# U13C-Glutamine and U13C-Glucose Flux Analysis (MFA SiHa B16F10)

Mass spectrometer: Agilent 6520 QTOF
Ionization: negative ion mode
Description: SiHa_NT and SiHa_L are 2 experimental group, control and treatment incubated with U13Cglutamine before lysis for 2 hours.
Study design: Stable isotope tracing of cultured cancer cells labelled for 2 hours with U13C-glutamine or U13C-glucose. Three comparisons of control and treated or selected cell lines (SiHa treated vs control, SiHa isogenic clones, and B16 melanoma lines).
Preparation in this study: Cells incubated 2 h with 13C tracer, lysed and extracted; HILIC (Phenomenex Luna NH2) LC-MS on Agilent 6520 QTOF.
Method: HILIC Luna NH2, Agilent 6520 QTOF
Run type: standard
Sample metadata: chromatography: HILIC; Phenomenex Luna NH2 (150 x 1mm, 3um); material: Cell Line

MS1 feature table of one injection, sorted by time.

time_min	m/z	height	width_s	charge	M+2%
11.83	258.924	7.4e2	25	-	-
11.85	635.210	1.2e3	63	-	-
11.85	248.044	7.6e2	27	-	-
11.86	433.284	7.6e2	9	-	-
11.88	193.055	1.5e3	43	-	-
11.88	289.065	1.3e3	36	-	-
11.88	294.898	1.0e3	9	-	-
11.88	257.044	9.0e2	14	-	-
11.88	334.144	7.8e2	29	-	-
11.90	120.038	9.3e2	37	-	-
11.91	331.099	1.1e3	17	-	-
11.91	277.123	1.0e3	12	-	-
11.95	232.062	9.0e2	66	-	-
11.95	310.896	7.5e2	10	-	-
11.95	204.967	7.4e2	14	-	-
11.98	347.092	7.7e2	15	-	-
12.01	276.940	8.0e2	19	-	-
12.03	318.145	9.1e2	16	-	-
12.03	291.101	8.4e2	10	-	-
12.05	258.920	1.0e3	15	-	-
12.05	202.053	9.8e2	19	-	-
12.05	233.921	8.1e2	7	-	-
12.05	599.239	7.4e2	21	-	-
12.06	257.047	1.3e3	15	-	-
12.06	345.094	1.1e3	17	-	-
12.06	254.907	1.0e3	48	-	-
12.06	465.157	8.5e2	12	-	-
12.08	289.070	1.0e3	10	-	-
12.10	209.071	7.7e2	6	-	-
12.11	325.026	1.4e3	29	-	-
12.11	288.067	8.0e2	14	-	-
12.13	347.094	7.3e2	10	-	-
12.15	164.973	7.9e2	15	-	-
12.15	314.921	7.4e2	10	-	-
12.16	204.970	8.3e2	9	-	-
12.18	432.257	7.6e2	13	-	-
12.21	234.923	1.1e3	49	-	-
12.23	285.047	9.2e2	16	-	-
12.23	233.925	8.4e2	13	-	-
12.23	181.008	7.5e2	13	-	-
12.23	235.110	7.3e2	10	-	-
12.23	291.097	7.3e2	9	-	-
12.25	228.932	1.3e3	48	-	-
12.25	288.908	7.9e2	12	-	-
12.26	152.935	7.8e2	43	-	-
12.28	211.077	8.1e2	26	-	-
12.28	339.030	7.3e2	11	-	-
12.30	157.123	1.6e3	119	-	-
12.30	406.159	1.3e3	39	-	-
12.30	227.201	1.1e3	62	-	-
12.30	211.074	7.4e2	8	-	-
12.31	442.134	8.8e2	14	-	-
12.31	177.983	7.6e2	44	-	-
12.35	253.020	1.6e3	62	-	-
12.35	176.929	1.3e3	112	-	-
12.35	246.980	9.5e2	35	-	-
12.36	276.940	8.4e2	11	-	-
12.36	331.108	8.0e2	6	-	-
12.36	250.071	8.0e2	8	-	-
12.38	94.981	1.2e3	57	-	-
12.38	443.133	1.1e3	58	-	-
12.38	304.061	9.2e2	31	-	-
12.40	208.070	1.3e3	83	-	-
12.41	146.025	1.4e3	10	-	-
12.41	216.922	1.1e3	65	-	-
12.45	331.264	1.3e3	17	-	-
12.45	257.045	1.2e3	49	-	-
12.46	177.039	1.4e3	12	-	-
12.48	294.901	1.4e3	49	-	-
12.48	289.067	1.1e3	11	-	-
12.50	235.181	1.3e3	123	-	-
12.50	274.052	9.9e2	9	-	-
12.51	288.069	8.4e2	26	-	-
12.51	196.993	7.5e2	8	-	-
12.56	263.006	7.8e2	11	-	-
12.58	232.065	7.5e2	14	-	-
12.58	389.115	7.1e2	6	-	-
12.58	353.142	7.1e2	6	-	-
12.60	181.004	8.7e2	32	-	-
12.61	325.028	1.4e3	10	-	-
12.61	146.028	1.2e3	33	-	-
12.61	291.101	9.1e2	51	-	-
12.61	255.021	9.0e2	48	-	-
12.61	204.912	8.1e2	11	-	-
12.61	120.036	7.8e2	14	-	-
12.63	705.993	1.3e3	26	-	-
12.63	211.079	9.2e2	6	-	-
12.63	1041.045	8.4e2	18	-	-
12.63	261.127	8.4e2	29	-	-
12.63	158.949	7.5e2	46	-	-
12.65	193.055	1.4e3	20	-	-
12.65	442.142	8.4e2	10	-	-
12.65	254.905	8.0e2	50	-	-
12.66	433.293	9.7e2	25	-	-
12.66	449.285	8.1e2	60	-	-
12.68	285.045	1.1e3	17	-	-
12.68	406.162	8.8e2	5	-	-
12.68	142.021	8.5e2	23	-	-
12.68	461.288	8.3e2	31	-	-
12.68	171.137	7.6e2	11	-	-
12.70	304.060	8.0e2	9	-	-
12.70	336.902	7.7e2	47	-	-
12.70	177.987	7.3e2	8	-	-
12.71	233.046	1.6e3	28	-	-
12.71	275.107	1.4e3	14	-	-
12.71	289.061	1.3e3	17	-	-
12.73	255.234	1.6e3	12	-	-
12.73	292.891	1.3e3	48	-	-
12.73	211.075	8.3e2	6	-	-
12.75	177.037	1.6e3	13	-	-
12.75	253.021	1.5e3	44	-	-
12.75	236.992	7.1e2	50	-	-
12.76	276.942	7.4e2	7	-	-
12.78	202.053	8.9e2	7	-	-
12.80	956.975	1.2e3	82	-	-
12.80	982.997	1.1e3	17	-	-
12.80	288.907	7.3e2	11	-	-
12.80	261.126	7.1e2	10	-	-
12.81	465.160	9.4e2	17	-	-
12.81	347.098	8.8e2	10	-	-
12.81	232.060	8.5e2	9	-	-
12.83	208.070	1.4e3	110	-	-
12.83	406.158	1.1e3	42	-	-
12.83	288.069	8.5e2	19	-	-
12.85	345.088	1.2e3	13	-	-
12.86	294.899	9.3e2	17	-	-
12.86	263.005	7.6e2	19	-	-
12.88	285.048	1.0e3	23	-	-
12.88	277.122	7.5e2	19	-	-
12.90	433.290	1.3e3	34	-	-
12.93	447.271	9.9e2	68	-	-
12.93	61.989	8.6e2	24	-	-
12.93	635.207	7.5e2	24	-	-
12.95	177.039	1.3e3	5	-	-
12.96	289.066	1.2e3	19	-	-
12.96	339.031	8.4e2	7	-	-
12.98	120.037	8.3e2	24	-	-
12.98	489.292	7.2e2	12	-	-
13.00	193.054	1.2e3	9	-	-
13.01	274.054	1.4e3	116	-	-
13.01	331.103	9.9e2	44	-	-
13.01	261.125	7.5e2	11	-	-
13.03	361.193	8.7e2	6	-	-
13.03	442.133	7.6e2	16	-	-
13.03	339.036	7.4e2	22	-	-
13.03	418.246	7.1e2	24	-	-
13.03	347.096	7.1e2	12	-	-
13.08	228.930	1.0e3	10	-	-
13.08	345.088	1.0e3	10	-	-
13.08	465.170	8.8e2	7	1	-
13.10	177.040	1.3e3	27	-	-
13.11	192.070	1.5e3	224	-	-
13.11	201.025	1.2e3	96	-	-
13.11	334.143	8.1e2	49	-	-
13.13	258.922	9.2e2	54	-	-
13.16	361.189	1.0e3	29	-	-
13.16	196.994	9.6e2	54	-	-
13.18	176.932	1.1e3	7	-	-
13.20	258.924	1.1e3	16	-	-
13.20	211.079	9.1e2	13	-	-
13.20	449.291	8.3e2	9	-	-
13.20	217.002	7.9e2	36	-	-
13.21	283.268	1.0e3	8	-	-
13.21	261.129	7.8e2	19	-	-
13.23	193.055	1.3e3	57	-	-
13.23	288.909	1.1e3	19	-	-
13.23	318.148	1.1e3	86	-	-
13.23	336.898	8.1e2	25	-	-
13.23	235.112	7.9e2	35	-	-
13.25	285.047	9.4e2	28	-	-
13.25	202.052	8.6e2	11	-	-
13.26	448.270	7.7e2	16	-	-
13.26	449.285	7.6e2	10	-	-
13.28	253.019	1.6e3	10	-	-
13.28	461.282	7.4e2	21	-	-
13.30	289.062	1.0e3	13	-	-
13.30	143.105	7.8e2	8	-	-
13.30	389.118	7.6e2	38	-	-
13.30	186.974	7.3e2	19	-	-
13.31	289.068	1.2e3	27	-	-
13.31	306.066	8.2e2	39	-	-
13.31	443.134	7.1e2	45	-	-
13.36	345.092	1.5e3	67	-	-
13.38	234.924	1.5e3	29	-	-
13.38	288.068	7.6e2	39	-	-
13.40	304.169	7.9e2	56	-	-
13.41	475.301	9.9e2	15	-	-
13.41	339.034	7.9e2	9	-	-
13.41	414.251	7.5e2	78	-	-
13.43	459.298	8.1e2	15	-	-
13.43	261.126	7.1e2	14	-	-
13.43	173.077	7.1e2	94	-	-
13.45	275.106	1.5e3	78	-	-
13.45	304.063	1.2e3	67	-	-
13.45	404.231	8.7e2	23	-	-
13.46	120.039	7.9e2	12	-	-
13.48	211.075	8.1e2	8	-	-
13.48	294.894	7.1e2	15	-	-
13.50	475.296	1.2e3	6	-	-
13.50	232.064	1.1e3	19	-	-
13.51	253.023	1.1e3	7	-	-
13.51	361.193	1.0e3	10	-	-
13.53	432.263	1.1e3	73	-	-
13.56	217.101	7.0e2	45	-	-
13.56	196.996	7.0e2	6	-	-
13.58	391.284	1.2e3	6	-	-
13.60	327.021	9.5e2	69	-	-
13.63	249.030	1.4e3	9	-	-
13.63	306.071	9.8e2	20	-	-
13.65	249.032	1.5e3	17	-	-
13.65	196.993	8.4e2	35	-	-
13.65	463.279	7.9e2	8	-	-
13.65	1041.039	7.1e2	57	-	-
13.66	254.960	8.3e2	6	-	-
13.71	214.914	1.3e3	53	-	-
13.71	120.036	7.4e2	17	-	-
13.75	416.267	1.4e3	89	-	-
13.75	314.024	8.5e2	26	-	-
13.75	176.929	7.6e2	9	-	-
13.76	339.034	7.1e2	23	-	-
13.78	211.078	9.3e2	19	-	-
13.80	361.189	9.5e2	22	-	-
13.80	457.294	8.5e2	16	-	-
13.80	345.093	7.7e2	18	-	-
13.81	285.095	1.3e3	5	-	-
13.83	391.277	1.1e3	25	-	-
13.85	146.038	1.3e3	8	-	-
13.85	489.294	7.9e2	9	-	-
13.86	449.289	1.4e3	36	-	-
13.88	291.102	7.7e2	25	-	-
13.90	475.301	1.0e3	22	-	-
13.91	285.099	1.3e3	28	-	-
13.91	334.146	8.2e2	13	-	-
13.91	294.894	8.1e2	17	-	-
13.95	255.233	1.6e3	45	-	-
13.95	176.926	7.7e2	7	-	-
13.96	390.249	8.6e2	11	-	-
13.96	318.146	7.7e2	8	-	-
13.98	366.886	1.0e3	28	-	-
14.00	448.268	7.8e2	30	-	-
14.01	271.099	1.5e3	78	-	-
14.08	463.282	9.1e2	7	-	-
14.08	435.274	7.7e2	21	-	-
14.08	266.151	7.6e2	38	-	-
14.10	581.363	8.9e2	60	-	-
14.10	673.368	7.5e2	64	-	-
14.13	475.302	1.1e3	17	-	-
14.13	404.234	9.5e2	60	-	-
14.13	196.904	9.2e2	25	-	-
14.13	581.369	7.0e2	13	-	-
14.15	293.890	1.1e3	46	-	-
14.16	233.045	1.5e3	7	-	-
14.18	364.888	1.6e3	34	-	-
14.18	143.108	7.9e2	56	-	-
14.18	235.113	7.8e2	15	-	-
14.18	377.191	7.2e2	12	-	-
14.20	459.305	1.1e3	35	-	-
14.21	314.029	9.9e2	12	-	-
14.21	475.296	8.2e2	8	-	-
14.23	314.026	1.1e3	47	-	-
14.23	434.291	8.1e2	19	-	-
14.25	247.047	1.5e3	12	-	-
14.26	266.150	7.7e2	9	-	-
14.28	261.127	8.8e2	19	-	-
14.28	171.138	7.4e2	63	-	-
14.30	391.281	8.5e2	15	-	-
14.31	347.209	7.7e2	23	-	-
14.31	198.956	7.4e2	29	-	-
14.31	474.292	7.4e2	25	-	-
14.33	489.287	9.1e2	11	-	-
14.33	463.283	7.7e2	14	-	-
14.33	196.993	7.3e2	18	-	-
14.33	493.312	7.1e2	35	-	-
14.35	177.039	1.2e3	21	-	-
14.35	174.060	1.0e3	5	-	-
14.35	607.379	9.9e2	48	-	-
14.36	157.123	1.2e3	67	-	-
14.36	448.265	8.9e2	25	-	-
14.38	214.916	9.5e2	10	-	-
14.38	439.120	7.8e2	6	-	-
14.40	196.906	8.0e2	16	-	-
14.40	304.063	7.7e2	38	-	-
14.40	312.901	7.0e2	17	-	-
14.43	266.153	1.0e3	9	-	-
14.43	253.019	8.3e2	16	-	-
14.45	285.098	1.2e3	6	-	-
14.46	581.366	1.1e3	35	-	-
14.46	432.261	1.0e3	23	-	-
14.46	198.954	8.0e2	25	-	-
14.48	255.231	1.2e3	16	-	-
14.48	607.381	1.1e3	51	-	-
14.50	463.279	1.0e3	23	-	-
14.50	519.329	8.3e2	47	-	-
14.51	416.268	1.5e3	65	-	-
14.51	235.109	8.9e2	18	-	-
14.51	448.267	8.4e2	19	-	-
14.51	337.900	7.7e2	19	-	-
14.53	705.994	1.6e3	9	-	-
14.53	208.072	9.6e2	22	-	-
14.56	982.999	1.3e3	136	-	-
14.56	459.303	1.3e3	16	-	-
14.56	318.149	1.1e3	42	-	-
14.56	217.101	7.5e2	42	-	-
14.58	233.043	1.1e3	16	-	-
14.58	406.248	8.0e2	39	-	-
14.60	285.096	1.1e3	8	-	-
14.60	434.293	9.7e2	16	-	-
14.60	318.145	8.0e2	8	-	-
14.61	432.267	1.2e3	10	-	-
14.63	195.034	1.4e3	37	-	-
14.63	194.929	1.3e3	6	-	-
14.63	289.064	9.5e2	12	-	-
14.63	390.252	9.1e2	16	-	-
14.65	447.275	1.6e3	107	-	-
14.65	449.288	1.5e3	53	-	-
14.66	287.912	1.5e3	119	-	-
14.66	196.903	8.7e2	24	-	-
14.68	432.261	1.5e3	10	-	-
14.68	214.912	1.0e3	8	-	-
14.68	414.252	8.1e2	29	-	-
14.68	337.895	8.0e2	8	-	-
14.70	434.288	7.3e2	14	-	-
14.71	404.234	9.4e2	25	-	-
14.71	289.057	7.2e2	17	-	-
14.71	347.211	7.1e2	22	-	-
14.73	412.823	8.7e2	19	-	-
14.73	253.018	7.1e2	13	-	-
14.75	314.025	1.7e3	41	-	-
14.75	435.277	9.2e2	51	-	-
14.75	176.977	8.7e2	8	-	-
14.76	214.916	1.1e3	26	-	-
14.76	209.935	8.0e2	32	-	-
14.78	459.308	1.2e3	14	-	-
14.78	476.835	8.2e2	15	-	-
14.80	457.294	8.8e2	24	1	-
14.80	489.288	8.4e2	20	-	-
14.80	318.144	8.3e2	5	-	-
14.80	320.160	8.0e2	12	-	-
14.80	406.158	7.2e2	23	-	-
14.85	193.059	8.0e2	7	-	-
14.86	192.070	1.2e3	34	-	-
14.86	177.037	1.1e3	29	-	-
14.86	138.936	8.5e2	11	-	-
14.86	146.031	7.6e2	21	-	-
14.86	491.300	7.5e2	20	-	-
14.88	283.262	9.8e2	19	-	-
14.90	473.288	1.3e3	174	-	-
14.90	304.168	9.1e2	72	-	-
14.91	459.302	1.0e3	13	-	-
14.91	277.119	7.0e2	20	-	-
14.93	271.101	1.1e3	12	-	-
14.96	418.249	8.4e2	28	-	-
14.98	489.287	1.1e3	17	-	-
14.98	193.056	8.5e2	38	-	-
15.00	194.932	1.3e3	9	-	-
15.01	152.931	1.1e3	42	-	-
15.01	314.526	7.5e2	26	-	-
15.03	519.332	7.3e2	17	-	-
15.03	261.128	7.2e2	12	-	-
15.05	150.934	1.5e3	103	-	-
15.05	198.953	8.3e2	18	-	-
15.06	285.096	1.4e3	18	-	-
15.06	457.291	9.3e2	36	-	-
15.08	335.903	1.5e3	21	-	-
15.10	264.006	1.2e3	31	-	-
15.11	406.244	9.0e2	38	-	-
15.11	201.026	8.7e2	39	-	-
15.13	271.097	1.1e3	8	-	-
15.13	361.188	8.7e2	17	-	-
15.13	356.997	7.1e2	26	-	-
15.15	434.295	9.9e2	15	-	-
15.15	607.385	9.1e2	13	-	-
15.15	198.956	7.9e2	35	-	-
15.16	253.022	7.3e2	12	-	-
15.18	391.272	7.3e2	11	-	-
15.20	233.044	1.2e3	34	-	-
15.20	235.181	8.8e2	29	-	-
15.20	171.138	7.9e2	56	-	-
15.21	434.288	8.3e2	8	-	-
15.25	272.093	1.2e3	7	-	-
15.26	255.231	1.4e3	36	-	-
15.26	581.366	1.1e3	97	-	-
15.28	437.975	8.9e2	10	-	-
15.28	435.275	8.7e2	11	-	-
15.28	489.296	8.6e2	27	-	-
15.28	209.934	7.1e2	36	-	-
15.30	312.903	8.4e2	45	-	-
15.30	235.109	8.1e2	16	-	-
15.30	354.856	7.9e2	14	-	-
15.31	440.873	7.7e2	27	-	-
15.33	431.238	9.8e2	17	-	-
15.35	311.095	1.3e3	24	-	-
15.36	152.930	9.7e2	40	-	-
15.36	434.968	7.3e2	21	-	-
15.38	272.090	1.7e3	21	-	-
15.38	263.103	8.1e2	7	-	-
15.40	233.042	9.3e2	10	-	-
15.40	450.288	7.6e2	19	-	-
15.40	328.057	7.1e2	8	-	-
15.41	196.905	1.1e3	36	-	-
